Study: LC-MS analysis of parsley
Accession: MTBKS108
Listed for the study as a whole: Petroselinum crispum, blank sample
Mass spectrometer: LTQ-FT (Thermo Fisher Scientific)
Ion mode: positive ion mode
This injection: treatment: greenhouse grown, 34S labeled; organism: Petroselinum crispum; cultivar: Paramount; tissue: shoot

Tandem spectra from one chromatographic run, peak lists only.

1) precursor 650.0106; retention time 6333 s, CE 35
313.259=249
325.394=197
336.248=167
385.263=184
441.072=166
456.123=216
488.450=156
501.251=156
503.278=246
515.910=156
539.731=217
543.854=166
546.860=1000
559.681=448
564.403=385
575.974=371
584.664=408
590.336=262
591.867=156
593.426=379
597.661=358
603.643=186
604.399=613
605.452=607
607.212=321
610.943=361
612.113=225
612.818=444
613.574=219
618.239=326
619.825=156
621.471=423
622.668=490
631.901=199
633.249=279
638.436=291

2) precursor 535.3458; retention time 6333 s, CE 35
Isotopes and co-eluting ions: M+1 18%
248.949=22
266.956=144
281.024=380
432.107=23
460.748=78
461.667=22
462.707=26
475.256=36
476.926=298
489.243=21
490.874=62
491.842=35
492.756=40
493.901=128
503.597=24
505.211=35
506.964=49
512.034=56
516.944=101
519.198=1000
520.124=29
521.459=23
525.886=46

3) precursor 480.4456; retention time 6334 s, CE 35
281.885=44
319.965=122
337.235=93
344.944=43
346.086=44
375.910=208
376.783=122
377.701=43
389.930=556
390.915=69
391.806=222
393.993=154
400.029=57
406.231=181
416.875=42
417.915=52
419.367=46
420.103=54
420.924=303
422.049=141
423.400=54
433.785=187
434.845=115
435.830=328
437.396=155
438.869=133
439.865=88
451.844=112
453.388=53
457.786=53
460.311=90
462.289=1000
463.147=91
464.805=204
465.695=121
471.061=113

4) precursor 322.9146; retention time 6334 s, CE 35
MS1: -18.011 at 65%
190.103=34
263.207=28
264.015=49
265.106=24
276.906=104
279.333=28
281.000=26
281.982=64
284.109=25
290.698=22
294.901=74
304.289=198
304.923=1000
307.886=140
308.675=50
313.695=124

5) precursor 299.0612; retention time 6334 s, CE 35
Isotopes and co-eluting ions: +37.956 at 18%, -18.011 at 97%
94.937=45
149.169=35
157.014=32
165.168=28
177.214=41
185.017=44
190.864=91
198.934=49
205.226=63
211.831=39
225.959=27
226.904=118
235.282=48
237.009=161
238.987=329
243.010=68
244.814=66
252.951=158
254.252=119
257.132=307
257.984=235
259.101=49
263.273=33
265.304=27
266.783=78
268.713=104
270.842=251
273.061=55
275.735=166
278.940=61
280.008=135
281.013=1000
283.143=456
284.109=70
287.217=45
289.926=167

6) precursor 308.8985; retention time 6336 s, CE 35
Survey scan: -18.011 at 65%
146.045=21
196.954=22
239.108=20
249.084=61
250.093=39
262.995=81
265.049=312
266.930=41
273.200=35
280.048=60
281.069=35
287.927=29
290.855=1000
294.168=51
295.157=27
299.703=63

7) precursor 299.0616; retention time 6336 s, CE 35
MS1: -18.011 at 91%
139.102=46
160.925=57
170.200=43
175.017=66
185.050=73
191.027=100
203.182=43
213.964=30
218.236=49
221.271=34
225.117=45
226.874=86
235.214=60
237.065=67
239.088=415
241.232=27
243.214=38
251.074=46
252.816=116
254.263=238
255.112=284
256.978=240
258.010=587
268.920=121
271.145=319
272.084=127
272.815=27
275.706=29
277.890=164
278.740=173
280.933=1000
281.960=48
283.162=680
284.269=70
286.893=67
290.144=128

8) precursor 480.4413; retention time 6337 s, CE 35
239.042=39
244.118=49
302.880=38
350.404=32
371.129=39
375.931=296
387.943=43
389.924=511
390.949=40
391.824=70
392.680=34
404.013=57
406.366=83
408.059=46
419.799=63
420.928=258
422.058=164
424.986=44
427.261=72
435.052=106
435.939=167
437.012=190
439.349=107
440.301=72
440.953=36
448.919=79
451.461=81
457.843=146
459.860=126
462.130=1000
462.999=110
464.878=103
465.827=61
468.009=43
470.538=42
471.380=47

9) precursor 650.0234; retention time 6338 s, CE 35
454.942=126
455.692=233
507.871=74
516.814=135
518.056=196
525.958=67
530.366=99
537.295=60
545.591=273
561.620=94
564.171=176
570.159=81
575.714=180
576.513=115
586.922=69
589.194=191
590.797=175
591.843=94
599.122=101
603.662=136
605.386=1000
606.930=396
608.758=74
625.393=47
626.141=455
626.914=61
631.222=140
631.944=162
636.388=201
638.313=293
640.890=160
642.213=108

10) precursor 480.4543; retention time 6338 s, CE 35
186.985=96
275.072=43
308.144=52
324.322=124
332.018=55
350.718=49
373.989=79
376.016=208
377.096=49
380.169=37
384.667=117
389.774=656
391.873=58
393.755=52
400.741=78
404.042=61
406.464=99
407.651=41
419.156=50
419.932=47
420.812=286
422.124=138
427.730=90
433.911=40
434.903=502
435.917=428
436.846=56
439.998=166
448.481=54
449.923=97
452.023=65
459.913=42
462.334=1000
463.203=164
464.911=152
470.876=233

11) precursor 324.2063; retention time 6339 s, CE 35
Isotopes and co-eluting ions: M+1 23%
211.936=23
213.103=21
268.139=450
269.126=1000
306.981=55
316.213=26

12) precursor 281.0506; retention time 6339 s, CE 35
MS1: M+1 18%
249.062=79
262.911=82
265.078=1000
266.122=37

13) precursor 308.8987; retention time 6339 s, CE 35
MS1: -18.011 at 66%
145.860=42
249.071=68
250.160=46
250.949=43
263.070=79
265.066=297
268.062=37
277.021=28
281.223=25
288.231=21
290.238=135
291.012=1000
294.044=42
299.793=35

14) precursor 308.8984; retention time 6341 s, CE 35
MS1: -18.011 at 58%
146.104=23
229.020=20
248.194=27
249.114=73
250.158=60
252.159=55
262.881=45
265.076=303
267.077=57
280.154=64
281.053=35
290.912=1000
294.041=29

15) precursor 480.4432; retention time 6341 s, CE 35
271.180=57
288.109=75
304.976=60
318.811=81
337.420=57
350.825=85
375.951=225
384.007=129
386.203=98
389.916=1000
390.734=231
405.831=101
407.079=97
408.950=68
420.832=875
421.782=140
427.095=63
429.356=86
434.360=81
435.237=525
435.999=189
436.983=77
439.708=262
440.711=57
445.164=84
449.340=73
451.675=63
456.889=87
459.832=121
462.199=888
462.962=64
465.040=148
467.450=92
471.215=343
475.365=53
477.071=118

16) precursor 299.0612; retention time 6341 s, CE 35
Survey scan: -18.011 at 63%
97.081=34
110.993=62
134.983=71
157.202=65
176.943=41
194.227=32
194.901=41
201.105=39
207.087=30
210.999=47
213.055=56
224.878=89
236.889=172
238.086=45
239.036=439
240.876=37
243.169=41
244.981=39
253.281=42
255.197=197
256.904=48
257.961=394
259.051=28
268.050=51
268.980=205
271.043=362
272.082=107
273.899=30
278.890=317
280.920=1000
281.761=126
283.094=646
284.021=114
286.877=96
289.349=300
290.113=262

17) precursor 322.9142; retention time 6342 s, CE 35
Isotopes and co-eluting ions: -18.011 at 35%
236.062=21
264.883=32
276.831=56
278.869=68
280.046=41
287.215=30
290.974=27
293.836=78
294.993=38
300.228=25
302.001=44
302.780=26
304.325=146
305.053=1000
308.379=174
313.384=80
314.037=39

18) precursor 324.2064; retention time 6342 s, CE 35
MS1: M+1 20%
213.003=28
268.151=403
269.224=1000
278.847=41
281.053=30
307.017=56
307.897=31

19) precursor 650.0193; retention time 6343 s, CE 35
270.810=239
301.216=251
422.789=146
493.567=122
507.776=239
530.553=240
546.625=278
548.161=559
557.154=97
561.868=410
563.198=219
570.097=337
576.712=337
591.682=146
592.924=242
603.387=1000
604.039=107
605.824=504
606.748=181
607.840=373
619.308=304
619.951=97
620.759=243
622.494=853
623.326=155
632.030=670
633.078=300
642.809=264

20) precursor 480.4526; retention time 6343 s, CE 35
254.292=46
304.803=94
337.991=74
366.220=95
375.829=96
379.715=90
387.353=56
389.949=609
390.959=340
395.779=93
407.047=69
408.745=161
417.384=65
420.291=169
420.962=411
421.783=118
433.776=216
434.773=432
435.794=413
436.733=327
437.530=171
438.931=280
439.761=58
441.316=98
443.655=134
444.790=49
450.708=47
456.382=78
457.451=69
459.870=107
461.387=92
462.202=1000
462.922=54
465.056=64
468.966=60
470.927=60

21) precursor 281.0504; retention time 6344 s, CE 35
248.999=50
262.920=62
264.991=1000
266.108=23
267.020=20

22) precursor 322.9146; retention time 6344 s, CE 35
190.227=43
193.113=23
232.156=24
250.054=39
250.768=32
263.117=28
263.988=24
276.936=43
279.172=21
282.261=21
287.251=43
288.129=26
292.724=23
294.900=40
301.724=55
302.755=33
305.037=1000
306.077=43
308.198=180
314.297=55

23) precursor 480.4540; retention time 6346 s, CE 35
213.893=24
304.085=27
307.802=35
361.908=38
363.448=140
367.726=22
374.054=61
375.884=102
384.842=46
389.986=455
390.961=73
391.868=38
393.964=53
394.973=64
405.846=232
407.059=27
407.990=42
419.224=24
420.818=373
422.164=27
424.934=131
434.674=284
435.879=324
437.422=77
439.861=350
450.972=74
453.026=44
453.816=35
458.324=44
461.823=233
462.443=1000
463.474=37
464.831=178
465.818=163
469.123=91

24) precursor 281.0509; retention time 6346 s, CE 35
249.009=66
262.857=51
264.994=1000
266.026=28

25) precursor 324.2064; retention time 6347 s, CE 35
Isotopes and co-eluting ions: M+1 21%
212.035=20
213.234=27
268.176=350
269.149=1000
278.938=34
304.899=41
306.991=80

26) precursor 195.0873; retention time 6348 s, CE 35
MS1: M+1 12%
138.008=1000
177.033=43

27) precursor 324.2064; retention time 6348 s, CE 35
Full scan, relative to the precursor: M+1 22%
212.115=28
268.092=1000

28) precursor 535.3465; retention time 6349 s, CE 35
265.971=64
268.022=205
280.878=39
282.041=309
285.761=56
401.904=36
406.095=79
406.886=38
431.724=80
450.035=37
456.088=40
460.281=39
461.705=52
462.658=71
474.907=61
476.837=742
477.779=234
489.140=102
492.729=170
494.166=116
494.792=39
495.654=48
501.900=48
508.734=107
511.037=133
513.306=65
514.145=95
515.446=157
517.320=111
517.968=221
520.321=1000
521.096=102
522.232=121
522.975=74
525.075=36
527.601=86

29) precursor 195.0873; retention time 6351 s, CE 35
137.992=1000
151.052=24
176.846=43

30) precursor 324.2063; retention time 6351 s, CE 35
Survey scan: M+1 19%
212.094=36
268.217=1000
305.956=24

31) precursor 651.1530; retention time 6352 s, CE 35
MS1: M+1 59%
271.183=1000
326.961=29
432.871=106
500.493=40
501.221=52
515.124=44
519.157=401
544.973=46
555.393=74
558.170=60
560.717=109
565.298=39
576.294=37
583.953=36
588.757=54
590.973=52
591.672=43
605.063=203
606.629=58
613.634=26
621.051=44
622.420=27
624.374=25
625.991=76
630.797=213
634.635=54

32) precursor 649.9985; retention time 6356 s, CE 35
359.764=172
455.977=171
458.251=299
481.526=113
559.701=370
573.369=185
576.866=103
591.768=388
593.030=445
593.790=257
600.640=154
604.413=349
606.244=1000
613.590=206
621.719=371
627.318=311
631.940=256
641.313=431

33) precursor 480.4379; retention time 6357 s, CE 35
142.997=53
311.017=37
317.037=61
364.669=86
375.881=343
376.946=122
387.980=92
389.897=1000
391.991=113
392.703=45
393.811=65
399.830=109
402.283=49
405.790=49
407.072=218
408.106=142
418.085=41
418.857=45
421.031=337
428.304=37
435.898=836
437.048=133
444.434=45
449.731=95
453.417=49
457.454=130
458.435=126
459.279=155
460.108=78
461.940=979
462.793=160
464.947=211
465.851=68
471.430=416
472.364=93

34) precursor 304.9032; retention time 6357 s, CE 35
203.003=97
230.941=244
245.893=1000
246.839=76
260.938=66
262.297=20
263.163=69
263.931=182
275.084=24
277.142=23
281.342=28
287.086=46
295.784=24

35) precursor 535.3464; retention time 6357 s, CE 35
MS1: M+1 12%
249.141=39
268.045=44
281.113=221
282.122=202
288.159=37
298.940=26
364.128=41
404.157=27
418.004=38
450.829=59
454.010=39
456.090=33
461.859=43
462.750=69
473.854=24
474.702=111
478.022=80
478.762=51
490.809=116
491.875=23
492.961=31
497.914=26
506.999=25
508.006=27
509.951=56
513.553=46
518.573=149
520.194=1000

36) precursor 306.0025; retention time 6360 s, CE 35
144.132=20
200.016=55
203.024=45
231.756=37
245.931=121
247.072=117
259.920=1000
261.991=29
265.003=91
287.860=202

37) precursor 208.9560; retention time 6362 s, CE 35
190.926=1000
193.000=78

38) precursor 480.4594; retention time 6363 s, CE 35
285.252=81
305.111=66
342.279=46
351.133=88
351.738=39
363.063=105
363.893=54
375.678=91
377.120=62
389.906=1000
391.231=172
391.940=39
393.895=39
402.442=62
406.014=43
407.392=75
408.698=149
409.495=62
418.032=88
420.763=724
426.362=92
434.947=228
435.889=743
436.783=99
438.026=35
438.970=58
439.834=161
440.694=86
447.654=68
462.142=302
462.766=107
465.156=113
465.932=92
466.742=374
470.906=293
471.768=57

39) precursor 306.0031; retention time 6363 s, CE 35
200.056=77
201.949=28
202.978=21
227.953=28
232.001=44
246.006=104
246.945=171
249.923=23
259.976=1000
262.153=31
264.822=63
274.100=21
287.301=29
287.953=94
291.034=43

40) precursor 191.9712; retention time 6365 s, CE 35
84.008=56
149.845=39
164.067=39
173.847=1000
